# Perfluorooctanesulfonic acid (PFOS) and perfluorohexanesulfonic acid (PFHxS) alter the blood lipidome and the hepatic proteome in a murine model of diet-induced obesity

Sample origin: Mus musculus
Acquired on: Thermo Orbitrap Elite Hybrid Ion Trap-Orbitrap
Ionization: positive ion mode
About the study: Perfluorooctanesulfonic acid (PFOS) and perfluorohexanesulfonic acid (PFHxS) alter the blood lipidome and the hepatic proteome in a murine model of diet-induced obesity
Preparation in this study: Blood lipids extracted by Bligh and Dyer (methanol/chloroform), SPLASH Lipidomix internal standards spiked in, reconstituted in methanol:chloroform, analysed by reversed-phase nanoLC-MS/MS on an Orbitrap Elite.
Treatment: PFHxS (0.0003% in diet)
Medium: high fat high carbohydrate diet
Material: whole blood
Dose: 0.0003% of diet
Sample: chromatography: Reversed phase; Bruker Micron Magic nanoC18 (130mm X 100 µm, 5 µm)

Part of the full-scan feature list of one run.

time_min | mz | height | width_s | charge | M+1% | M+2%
9.93 | 787.780 | 1.2e3 | 93 | - | - | -
9.97 | 702.802 | 1.9e3 | 90 | 1 | 33 | -
9.97 | 999.288 | 1.8e3 | 12 | - | - | -
9.97 | 998.288 | 1.7e3 | 21 | - | - | -
9.97 | 793.797 | 1.4e3 | 145 | - | - | -
9.99 | 651.805 | 1.7e3 | 112 | - | - | -
9.99 | 521.848 | 1.6e3 | 174 | - | - | -
9.99 | 663.779 | 1.6e3 | 76 | - | - | -
10.01 | 566.828 | 2.8e3 | 30 | - | - | -
10.01 | 572.845 | 2.1e3 | 187 | 1 | 34 | -
10.01 | 657.822 | 1.8e3 | 120 | - | - | -
10.01 | 476.842 | 1.2e3 | 60 | - | - | -
10.01 | 709.824 | 1.1e3 | 36 | - | - | -
10.18 | 430.888 | 7.6e3 | 12 | - | - | -
10.18 | 428.891 | 3.6e3 | 13 | - | - | -
10.18 | 434.882 | 3.0e3 | 12 | - | - | -
10.28 | 851.251 | 2.7e3 | 10 | - | - | -
10.28 | 817.212 | 1.3e3 | 13 | - | - | -
10.28 | 1000.288 | 1.2e3 | 29 | - | - | -
10.48 | 452.870 | 2.4e3 | 11 | - | - | -
10.51 | 850.251 | 2.7e3 | 26 | - | - | -
10.56 | 999.289 | 1.3e3 | 23 | - | - | -
10.89 | 434.882 | 4.6e3 | 21 | - | - | -
10.96 | 850.251 | 1.1e4 | 8 | 1 | 74 | 52
10.96 | 432.885 | 9.9e3 | 21 | 1 | 9 | -
10.96 | 815.214 | 7.1e3 | 7 | 1 | 69 | 45
10.96 | 963.251 | 6.7e3 | 8 | - | - | -
10.96 | 998.288 | 6.7e3 | 10 | 1 | 90 | 61
10.96 | 964.252 | 6.6e3 | 14 | - | - | -
10.96 | 428.891 | 6.5e3 | 20 | 1 | 10 | -
10.96 | 452.870 | 4.5e3 | 14 | 1 | 15 | 80
10.96 | 966.249 | 2.9e3 | 8 | - | - | -
10.96 | 889.233 | 2.4e3 | 7 | 1 | 89 | -
10.96 | 432.090 | 1.3e3 | 8 | - | - | -
11.02 | 450.873 | 2.6e3 | 15 | - | - | -
11.05 | 430.888 | 1.2e4 | 21 | 1 | 10 | -
11.05 | 456.864 | 1.6e3 | 15 | - | - | -
11.17 | 618.830 | 1.3e3 | 15 | - | - | -
11.17 | 760.821 | 1.1e3 | 7 | - | - | -
11.87 | 430.888 | 1.0e4 | 23 | - | - | -
11.87 | 434.882 | 3.4e3 | 21 | - | - | -
11.87 | 452.870 | 3.1e3 | 14 | - | - | -
11.87 | 450.873 | 2.1e3 | 21 | - | - | -
11.87 | 456.864 | 1.4e3 | 15 | - | - | -
11.94 | 670.174 | 1.1e3 | 44 | - | - | -
11.98 | 428.891 | 5.1e3 | 15 | 1 | 13 | -
11.98 | 454.867 | 2.8e3 | 14 | - | - | -
12.00 | 432.885 | 8.8e3 | 18 | 1 | 10 | -
12.05 | 850.251 | 2.6e3 | 24 | 1 | 80 | 78
12.05 | 815.214 | 2.0e3 | 20 | - | - | -
12.05 | 998.288 | 1.8e3 | 12 | 1 | 83 | -
12.29 | 614.179 | 1.2e3 | 155 | - | - | -
12.41 | 815.214 | 3.5e4 | 12 | 1 | 75 | -
12.41 | 577.126 | 1.6e4 | 1284 | - | - | -
12.41 | 506.104 | 6.9e3 | 10 | - | - | -
12.41 | 741.195 | 5.9e3 | 10 | 1 | 57 | 36
12.41 | 651.145 | 5.0e3 | 13 | 1 | 42 | 32
12.41 | 579.122 | 4.9e3 | 43 | 1 | 29 | -
12.41 | 433.082 | 4.5e3 | 10 | - | - | -
12.41 | 564.073 | 3.6e3 | 12 | - | - | -
12.41 | 637.093 | 3.2e3 | 13 | - | - | -
12.41 | 565.071 | 3.0e3 | 10 | 1 | 27 | -
12.41 | 725.164 | 2.8e3 | 15 | - | - | -
12.41 | 475.003 | 2.6e3 | 10 | - | - | -
12.41 | 758.222 | 2.5e3 | 47 | 1 | 61 | -
12.41 | 359.064 | 2.5e3 | 41 | - | - | -
12.41 | 418.995 | 2.4e3 | 29 | - | - | -
12.41 | 492.051 | 1.4e3 | 12 | - | - | -
12.41 | 442.301 | 1.1e3 | 43 | - | - | -
12.48 | 430.888 | 1.1e4 | 15 | 1 | 10 | 88
12.48 | 428.891 | 5.7e3 | 15 | - | - | -
12.48 | 454.867 | 3.5e3 | 10 | - | - | -
12.48 | 434.882 | 3.3e3 | 15 | - | - | -
12.48 | 456.864 | 1.2e3 | 26 | - | - | -
12.63 | 363.070 | 2.5e3 | 21 | - | - | -
12.67 | 432.885 | 8.8e3 | 12 | - | - | -
12.67 | 452.870 | 4.4e3 | 6 | - | - | -
12.67 | 450.873 | 2.1e3 | 10 | - | - | -
12.99 | 430.888 | 2.4e4 | 8 | 1 | 8 | 76
12.99 | 428.891 | 1.0e4 | 8 | - | - | -
12.99 | 434.882 | 7.5e3 | 8 | - | - | -
12.99 | 452.870 | 6.4e3 | 8 | - | - | -
12.99 | 454.867 | 4.1e3 | 8 | - | - | -
12.99 | 450.873 | 2.8e3 | 8 | - | - | -
12.99 | 456.864 | 2.3e3 | 9 | - | - | -
12.99 | 436.879 | 1.7e3 | 8 | - | - | -
13.06 | 447.123 | 5.1e3 | 163 | - | - | -
13.08 | 469.329 | 1.1e3 | 53 | - | - | -
13.08 | 449.121 | 1.1e3 | 107 | - | - | -
13.31 | 667.176 | 6.8e3 | 1208 | - | - | -
13.31 | 687.200 | 1.4e3 | 29 | - | - | -
13.31 | 743.194 | 1.2e3 | 57 | 1 | 44 | -
13.34 | 815.214 | 6.1e3 | 7 | 1 | 58 | 53
13.34 | 963.251 | 5.5e3 | 7 | 1 | 91 | -
13.34 | 851.251 | 3.7e3 | 7 | - | - | -
13.34 | 998.288 | 3.2e3 | 7 | - | - | -
13.34 | 890.232 | 2.0e3 | 6 | - | - | -
13.34 | 889.233 | 1.8e3 | 9 | - | - | -
13.34 | 1038.271 | 1.7e3 | 9 | - | - | -
13.34 | 358.071 | 1.2e3 | 155 | - | - | -
13.36 | 419.316 | 1.5e3 | 77 | - | - | -
13.59 | 356.073 | 5.3e3 | 13 | - | - | -
13.59 | 394.301 | 1.8e3 | 28 | - | - | -
13.59 | 450.873 | 1.4e3 | 9 | - | - | -
13.64 | 374.102 | 1.2e3 | 31 | - | - | -
14.25 | 369.129 | 1.2e3 | 19 | - | - | -
14.46 | 432.885 | 6.3e3 | 12 | 1 | 10 | -
14.46 | 452.870 | 2.2e3 | 10 | - | - | -
14.46 | 601.087 | 1.9e3 | 80 | - | - | -
14.46 | 454.867 | 1.5e3 | 16 | - | - | -
14.76 | 374.102 | 1.2e3 | 39 | - | - | -
14.85 | 407.096 | 3.1e3 | 20 | 1 | 18 | -
14.95 | 452.870 | 2.0e3 | 6 | - | - | -
14.95 | 450.873 | 1.0e3 | 10 | - | - | -
15.21 | 815.214 | 2.3e3 | 11 | - | - | -
15.45 | 430.888 | 7.4e3 | 24 | - | - | -
15.45 | 434.882 | 2.2e3 | 14 | - | - | -
15.55 | 815.214 | 2.5e3 | 6 | - | - | -
15.55 | 816.215 | 2.4e3 | 7 | - | - | -
15.74 | 447.123 | 5.8e3 | 449 | - | - | -
15.88 | 454.867 | 1.7e3 | 7 | - | - | -
15.88 | 450.873 | 1.3e3 | 82 | - | - | -
16.09 | 815.214 | 1.9e3 | 7 | - | - | -
16.26 | 452.870 | 2.9e3 | 7 | - | - | -
16.26 | 454.867 | 1.8e3 | 22 | - | - | -
16.33 | 577.262 | 2.2e3 | 7 | - | - | -
16.43 | 350.187 | 1.2e3 | 19 | - | - | -
16.48 | 451.122 | 3.7e3 | 14 | 1 | 18 | -
16.48 | 469.329 | 1.1e3 | 28 | - | - | -
16.52 | 968.796 | 1.4e3 | 94 | - | - | -
16.55 | 596.154 | 2.3e3 | 1292 | - | - | -
16.65 | 393.298 | 8.6e3 | 31 | - | - | -
16.65 | 392.288 | 1.9e3 | 50 | - | - | -
16.67 | 428.891 | 3.7e3 | 27 | - | - | -
16.72 | 414.270 | 3.8e3 | 42 | - | - | -
16.81 | 371.316 | 4.0e3 | 33 | - | - | -
16.81 | 394.301 | 2.4e3 | 29 | - | - | -
16.83 | 654.124 | 1.2e3 | 53 | - | - | -
17.25 | 389.178 | 9.4e3 | 12 | 1 | 17 | -
17.29 | 367.196 | 3.1e3 | 11 | 1 | 14 | -
17.52 | 350.187 | 1.6e3 | 13 | - | - | -
17.59 | 394.301 | 1.5e3 | 28 | - | - | -
17.61 | 535.143 | 2.2e3 | 15 | - | - | -
17.74 | 393.209 | 8.3e3 | 17 | 1 | 21 | -
17.74 | 430.914 | 5.7e3 | 563 | - | - | -
17.74 | 379.916 | 1.6e3 | 140 | - | - | -
17.74 | 468.211 | 1.1e3 | 14 | - | - | -
17.79 | 495.148 | 3.1e3 | 12 | - | - | -
17.82 | 923.815 | 1.5e3 | 299 | - | - | -
17.82 | 424.897 | 1.4e3 | 55 | - | - | -
17.86 | 363.163 | 3.1e3 | 12 | - | - | -
17.86 | 574.856 | 1.7e3 | 21 | 1 | 34 | -
17.89 | 534.864 | 1.2e3 | 25 | - | - | -
17.93 | 702.863 | 2.8e3 | 558 | - | - | -
17.96 | 838.838 | 2.5e3 | 337 | - | - | -
17.98 | 600.869 | 1.3e3 | 106 | - | - | -
18.03 | 781.824 | 2.3e3 | 197 | - | - | -
18.06 | 696.846 | 3.9e3 | 583 | 1 | 14 | -
18.06 | 452.881 | 2.6e3 | 208 | 1 | 29 | 18
18.06 | 832.821 | 2.1e3 | 325 | - | - | -
18.06 | 509.874 | 1.7e3 | 15 | - | - | -
18.06 | 974.813 | 1.4e3 | 216 | - | - | -
18.08 | 645.849 | 2.9e3 | 572 | - | - | -
18.08 | 652.145 | 1.5e3 | 41 | - | - | -
18.08 | 917.799 | 1.4e3 | 247 | - | - | -
18.12 | 560.871 | 4.9e3 | 195 | - | - | -
18.12 | 376.899 | 1.5e3 | 71 | - | - | -
18.21 | 430.888 | 1.2e4 | 8 | 1 | 11 | 81
18.21 | 428.891 | 6.2e3 | 8 | - | - | -
18.21 | 452.870 | 4.6e3 | 8 | - | - | -
18.21 | 434.882 | 4.3e3 | 8 | - | - | -
18.21 | 454.867 | 3.6e3 | 8 | - | - | -
18.21 | 450.873 | 2.5e3 | 11 | - | - | -
18.21 | 456.864 | 1.6e3 | 10 | - | - | -
18.21 | 436.879 | 1.1e3 | 6 | - | - | -
18.36 | 411.223 | 1.2e4 | 12 | 1 | 17 | 4
18.36 | 428.249 | 6.2e3 | 12 | 1 | 23 | -
18.56 | 393.210 | 1.8e4 | 12 | 1 | 16 | -
18.56 | 388.254 | 1.4e4 | 12 | 1 | 15 | -
18.56 | 371.227 | 1.4e4 | 12 | 1 | 18 | -
18.66 | 787.841 | 2.6e3 | 610 | - | - | -
18.73 | 579.169 | 3.0e3 | 25 | 1 | 22 | -
18.73 | 557.187 | 3.0e3 | 14 | - | - | -
18.73 | 552.232 | 2.0e3 | 19 | 1 | 24 | -
18.79 | 651.866 | 2.8e3 | 575 | - | - | -
18.82 | 517.193 | 1.4e3 | 18 | - | - | -
18.84 | 432.885 | 7.5e3 | 6 | - | - | -
18.84 | 428.891 | 4.9e3 | 6 | - | - | -
18.84 | 452.870 | 2.8e3 | 6 | - | - | -
18.84 | 454.867 | 2.3e3 | 6 | - | - | -
18.84 | 450.873 | 1.6e3 | 6 | - | - | -
18.84 | 431.891 | 1.1e3 | 8 | - | - | -
18.90 | 512.237 | 1.8e3 | 18 | 1 | 26 | -
18.92 | 539.174 | 1.4e3 | 9 | - | - | -
18.95 | 566.888 | 3.5e3 | 554 | - | - | -
18.95 | 407.189 | 2.5e3 | 9 | - | - | -
18.95 | 402.233 | 1.6e3 | 12 | - | - | -
19.02 | 433.204 | 5.1e3 | 15 | 1 | 21 | -
19.02 | 356.073 | 4.1e3 | 19 | - | - | -
19.02 | 428.249 | 1.5e3 | 10 | - | - | -
19.05 | 411.222 | 3.0e3 | 12 | - | - | -
19.10 | 452.870 | 2.0e3 | 6 | - | - | -
19.33 | 472.275 | 3.2e4 | 15 | 1 | 22 | 3
19.46 | 432.280 | 3.4e4 | 10 | 1 | 17 | 3
19.46 | 437.236 | 3.2e4 | 10 | 1 | 20 | 2
19.46 | 415.254 | 2.4e4 | 12 | 1 | 21 | 2
19.52 | 377.145 | 1.2e3 | 17 | - | - | -
19.60 | 356.073 | 3.7e3 | 31 | - | - | -
19.62 | 601.214 | 3.5e3 | 17 | 1 | 32 | -
19.62 | 617.178 | 1.2e3 | 22 | - | - | -
19.66 | 623.196 | 4.4e3 | 18 | 1 | 22 | -
19.66 | 596.258 | 4.4e3 | 20 | 1 | 27 | -
19.66 | 618.240 | 1.6e3 | 18 | 1 | 27 | -
19.66 | 579.232 | 1.2e3 | 15 | - | - | -
19.78 | 428.891 | 4.0e3 | 14 | - | - | -
19.78 | 583.200 | 1.8e3 | 15 | - | - | -
19.80 | 430.888 | 8.8e3 | 18 | - | - | -
19.80 | 432.885 | 6.4e3 | 20 | 1 | 12 | 40
19.80 | 556.263 | 2.9e3 | 18 | 1 | 23 | -
19.80 | 561.219 | 1.4e3 | 20 | - | - | -
19.85 | 429.233 | 1.1e3 | 10 | - | - | -
19.89 | 451.215 | 2.0e3 | 10 | - | - | -
19.89 | 446.260 | 1.7e3 | 10 | - | - | -
19.93 | 472.275 | 3.4e3 | 16 | 1 | 28 | -
19.95 | 477.231 | 8.1e3 | 16 | 1 | 21 | -
19.99 | 455.249 | 5.7e3 | 15 | 1 | 21 | -
20.14 | 537.231 | 1.7e3 | 14 | - | - | -
20.19 | 536.328 | 1.1e3 | 18 | - | - | -
20.27 | 430.888 | 1.7e4 | 8 | 1 | 9 | 76
20.27 | 428.891 | 8.4e3 | 8 | - | - | -
20.27 | 452.870 | 5.0e3 | 8 | - | - | -
20.27 | 434.882 | 4.7e3 | 8 | - | - | -
20.27 | 454.867 | 3.8e3 | 8 | - | - | -
20.27 | 450.873 | 2.9e3 | 8 | - | - | -
20.27 | 436.879 | 1.5e3 | 18 | - | - | -
20.27 | 497.236 | 1.2e3 | 8 | - | - | -
20.34 | 671.346 | 1.1e3 | 41 | - | - | -
20.38 | 667.222 | 8.2e3 | 14 | 1 | 25 | -
20.42 | 645.240 | 5.2e3 | 17 | 1 | 31 | -
20.42 | 662.266 | 4.0e3 | 16 | 1 | 28 | -
20.42 | 657.311 | 2.1e3 | 16 | - | - | -
20.42 | 392.288 | 1.3e3 | 41 | - | - | -
20.44 | 640.284 | 8.2e3 | 17 | 1 | 27 | -
20.44 | 450.873 | 2.5e3 | 10 | - | - | -
20.44 | 456.864 | 1.8e3 | 13 | - | - | -
20.48 | 623.258 | 2.5e3 | 17 | 1 | 32 | -
20.48 | 661.204 | 1.7e3 | 17 | 1 | 33 | -
20.50 | 649.364 | 1.1e3 | 21 | - | - | -
20.55 | 666.391 | 1.3e3 | 32 | - | - | -
20.58 | 583.263 | 1.7e3 | 13 | - | - | -
20.60 | 600.289 | 4.9e3 | 15 | 1 | 20 | -
20.60 | 605.245 | 1.7e3 | 15 | - | - | -
20.63 | 490.286 | 2.1e3 | 13 | - | - | -
20.63 | 627.226 | 1.7e3 | 17 | - | - | -
20.63 | 495.241 | 1.5e3 | 15 | - | - | -
20.63 | 473.259 | 1.2e3 | 10 | - | - | -
20.63 | 622.271 | 1.2e3 | 19 | - | - | -
20.70 | 430.888 | 1.2e4 | 16 | 1 | 9 | 69
20.70 | 428.891 | 5.3e3 | 16 | - | - | -
20.70 | 434.882 | 4.6e3 | 16 | - | - | -
20.70 | 452.870 | 2.7e3 | 18 | - | - | -
20.70 | 454.867 | 2.6e3 | 15 | - | - | -
20.73 | 381.022 | 3.0e3 | 24 | 1 | 24 | -
20.73 | 450.873 | 1.6e3 | 21 | - | - | -
20.76 | 376.066 | 1.1e3 | 13 | - | - | -
20.79 | 516.302 | 9.5e3 | 16 | 1 | 22 | -
20.79 | 499.275 | 9.1e3 | 18 | 1 | 24 | -
20.83 | 581.257 | 2.3e3 | 13 | 1 | 23 | -
20.83 | 580.354 | 1.5e3 | 13 | - | - | -
20.99 | 541.262 | 1.5e3 | 12 | - | - | -
20.99 | 710.417 | 1.1e3 | 33 | - | - | -
21.11 | 509.874 | 1.4e3 | 52 | - | - | -
21.15 | 684.311 | 1.0e4 | 19 | 1 | 27 | -
21.15 | 711.248 | 5.0e3 | 21 | 1 | 28 | -
21.15 | 706.293 | 4.4e3 | 16 | 1 | 32 | -
21.15 | 705.231 | 1.1e3 | 36 | - | - | -
21.18 | 667.284 | 3.2e3 | 27 | 1 | 35 | -
21.18 | 701.337 | 2.9e3 | 16 | 1 | 23 | -
21.18 | 736.843 | 1.6e3 | 804 | - | - | -
21.21 | 689.266 | 5.2e3 | 21 | 1 | 32 | -
21.24 | 649.271 | 1.9e3 | 13 | 1 | 32 | -
21.24 | 666.298 | 1.6e3 | 13 | - | - | -
21.27 | 644.316 | 4.7e3 | 13 | 1 | 26 | -
21.27 | 627.289 | 1.9e3 | 16 | 1 | 28 | -
21.27 | 661.342 | 1.2e3 | 13 | - | - | -
21.27 | 671.253 | 1.2e3 | 19 | - | - | -
21.32 | 609.388 | 1.6e3 | 16 | - | - | -
21.36 | 534.312 | 2.5e3 | 11 | - | - | -
21.36 | 539.267 | 1.6e3 | 13 | - | - | -
21.36 | 517.286 | 1.2e3 | 11 | - | - | -
21.46 | 565.283 | 2.2e4 | 16 | 1 | 24 | 6
21.46 | 560.328 | 1.9e4 | 16 | 1 | 24 | 5
21.46 | 624.380 | 1.3e3 | 12 | - | - | -
21.51 | 543.301 | 2.0e4 | 13 | 1 | 24 | -
21.51 | 453.343 | 5.2e3 | 13 | 1 | 22 | -
21.51 | 477.231 | 3.4e3 | 12 | 1 | 24 | -
21.51 | 625.283 | 3.2e3 | 13 | 1 | 35 | -
21.51 | 433.204 | 1.6e3 | 12 | - | - | -
21.51 | 475.326 | 1.3e3 | 13 | - | - | -
21.60 | 585.288 | 1.4e3 | 12 | - | - | -
21.65 | 754.443 | 1.2e3 | 32 | - | - | -
21.65 | 759.398 | 1.1e3 | 30 | - | - | -
21.70 | 381.225 | 3.3e3 | 21 | - | - | -
21.73 | 356.073 | 3.8e3 | 9 | - | - | -
21.78 | 750.319 | 2.8e3 | 20 | 1 | 32 | -
21.78 | 745.363 | 2.3e3 | 17 | 1 | 28 | -
21.78 | 389.132 | 1.1e3 | 14 | - | - | -
21.81 | 728.337 | 7.6e3 | 23 | 1 | 31 | -
21.81 | 755.274 | 2.7e3 | 15 | 1 | 26 | -
21.84 | 733.292 | 3.0e3 | 20 | 1 | 32 | -
21.86 | 711.310 | 2.3e3 | 23 | 1 | 44 | -
21.91 | 688.342 | 2.4e3 | 25 | 1 | 34 | -
21.91 | 798.469 | 1.4e3 | 25 | 1 | 41 | -
21.91 | 402.216 | 1.3e3 | 35 | - | - | -
21.95 | 583.294 | 1.1e3 | 27 | - | - | -
21.98 | 561.311 | 1.4e3 | 13 | - | - | -
22.01 | 578.338 | 2.6e3 | 13 | 1 | 30 | -
22.01 | 405.210 | 1.2e3 | 38 | - | - | -
22.04 | 521.257 | 1.1e4 | 17 | 1 | 26 | -
22.04 | 499.275 | 1.0e4 | 17 | 1 | 25 | -
22.04 | 477.231 | 5.7e3 | 15 | 1 | 21 | -
22.04 | 610.313 | 5.5e3 | 17 | - | - | -
22.04 | 669.309 | 3.8e3 | 11 | 1 | 34 | 24
22.04 | 391.225 | 1.7e3 | 31 | 2 | 44 | -
22.04 | 411.223 | 1.3e3 | 20 | - | - | -
22.09 | 604.354 | 3.3e4 | 17 | 1 | 26 | 6
22.09 | 587.327 | 2.6e4 | 17 | 1 | 25 | 4
22.09 | 455.249 | 6.2e3 | 15 | 1 | 19 | -
22.09 | 355.085 | 3.3e3 | 24 | 1 | 17 | -
22.09 | 433.204 | 1.5e3 | 15 | - | - | -
22.17 | 485.044 | 1.3e3 | 17 | - | - | -
22.17 | 454.970 | 1.1e3 | 40 | - | - | -
22.23 | 447.123 | 5.5e3 | 122 | - | - | -
22.23 | 415.254 | 1.4e3 | 20 | - | - | -
22.29 | 351.178 | 1.1e3 | 84 | - | - | -
22.32 | 515.891 | 3.0e3 | 475 | - | - | -
22.32 | 842.495 | 1.7e3 | 30 | 1 | 47 | -
22.36 | 424.229 | 2.4e3 | 30 | 2 | 38 | -
22.36 | 432.742 | 1.3e3 | 26 | - | - | -
22.36 | 408.136 | 1.1e3 | 13 | - | - | -
22.41 | 430.888 | 1.8e4 | 11 | - | - | -
22.41 | 432.885 | 1.4e4 | 11 | - | - | -
22.41 | 428.891 | 8.1e3 | 11 | - | - | -
22.41 | 434.882 | 5.6e3 | 11 | 3 | 61 | -
22.41 | 452.870 | 4.7e3 | 11 | - | - | -
22.41 | 454.867 | 3.6e3 | 11 | - | - | -
22.41 | 772.363 | 2.9e3 | 24 | 1 | 39 | -
22.41 | 450.873 | 2.2e3 | 11 | - | - | -
22.41 | 411.145 | 1.6e3 | 34 | 2 | 54 | -
22.41 | 436.879 | 1.5e3 | 13 | - | - | -
22.41 | 381.022 | 1.2e3 | 18 | - | - | -
22.41 | 777.318 | 1.1e3 | 13 | - | - | -
22.41 | 799.300 | 1.1e3 | 38 | - | - | -
22.41 | 430.265 | 1.0e3 | 39 | - | - | -
22.48 | 413.238 | 3.8e3 | 30 | 2 | 40 | -
22.48 | 421.751 | 2.2e3 | 30 | - | - | -
22.50 | 475.003 | 1.1e3 | 140 | - | - | -
22.54 | 622.364 | 1.7e3 | 21 | - | - | -
22.59 | 543.301 | 1.8e4 | 14 | 1 | 27 | 4
22.59 | 565.283 | 1.5e4 | 16 | 1 | 23 | -
22.59 | 587.327 | 1.3e4 | 17 | - | - | -
22.59 | 499.275 | 1.3e4 | 14 | 1 | 20 | -
22.59 | 360.176 | 8.5e3 | 12 | 2 | 35 | -
22.59 | 357.167 | 6.9e3 | 12 | 2 | 34 | -
22.59 | 455.249 | 4.8e3 | 14 | 1 | 26 | -
22.59 | 357.698 | 4.6e3 | 16 | 2 | 34 | -
22.59 | 560.328 | 3.9e3 | 17 | 1 | 22 | -
22.59 | 355.220 | 3.1e3 | 23 | 2 | 33 | -
22.59 | 391.194 | 2.5e3 | 16 | - | - | -
22.59 | 713.335 | 2.3e3 | 12 | - | - | -
22.59 | 516.302 | 2.0e3 | 20 | - | - | -
22.63 | 521.257 | 1.1e4 | 16 | - | - | -
22.67 | 648.380 | 2.8e4 | 14 | 1 | 29 | 6
22.67 | 631.353 | 1.8e4 | 16 | 1 | 32 | -
22.67 | 453.343 | 2.2e3 | 14 | 1 | 27 | -
22.70 | 635.385 | 3.5e4 | 10 | 1 | 26 | 6
22.70 | 657.367 | 2.1e4 | 10 | 1 | 29 | 6
22.70 | 525.288 | 3.6e3 | 17 | 1 | 21 | -
22.70 | 481.262 | 3.4e3 | 20 | 1 | 21 | -
22.70 | 459.280 | 2.7e3 | 17 | - | - | -
22.74 | 503.306 | 3.4e3 | 11 | 1 | 32 | -
22.74 | 457.735 | 2.2e3 | 17 | - | - | -
22.74 | 454.225 | 1.7e3 | 28 | 2 | 70 | -
22.74 | 415.254 | 1.2e3 | 24 | - | - | -
22.77 | 435.251 | 1.1e4 | 22 | 2 | 40 | -
22.77 | 443.765 | 5.5e3 | 22 | 2 | 45 | -
22.77 | 446.242 | 4.5e3 | 28 | 2 | 55 | -
22.77 | 454.756 | 1.9e3 | 42 | 2 | 72 | -
22.79 | 886.521 | 1.9e3 | 22 | 1 | 48 | -
22.81 | 457.233 | 3.6e3 | 30 | - | - | -
22.81 | 452.278 | 1.8e3 | 38 | 2 | 41 | -
22.81 | 891.477 | 1.3e3 | 20 | 1 | 47 | -
22.86 | 693.390 | 1.1e3 | 68 | - | - | -
22.89 | 430.888 | 1.7e4 | 18 | 1 | 9 | 78
22.89 | 428.891 | 8.7e3 | 14 | - | - | -
22.89 | 434.882 | 5.5e3 | 18 | - | - | -
22.89 | 452.870 | 4.2e3 | 15 | - | - | -
22.89 | 514.241 | 3.3e3 | 14 | 1 | 28 | -
22.89 | 454.867 | 2.9e3 | 18 | - | - | -
22.89 | 450.873 | 2.3e3 | 12 | - | - | -
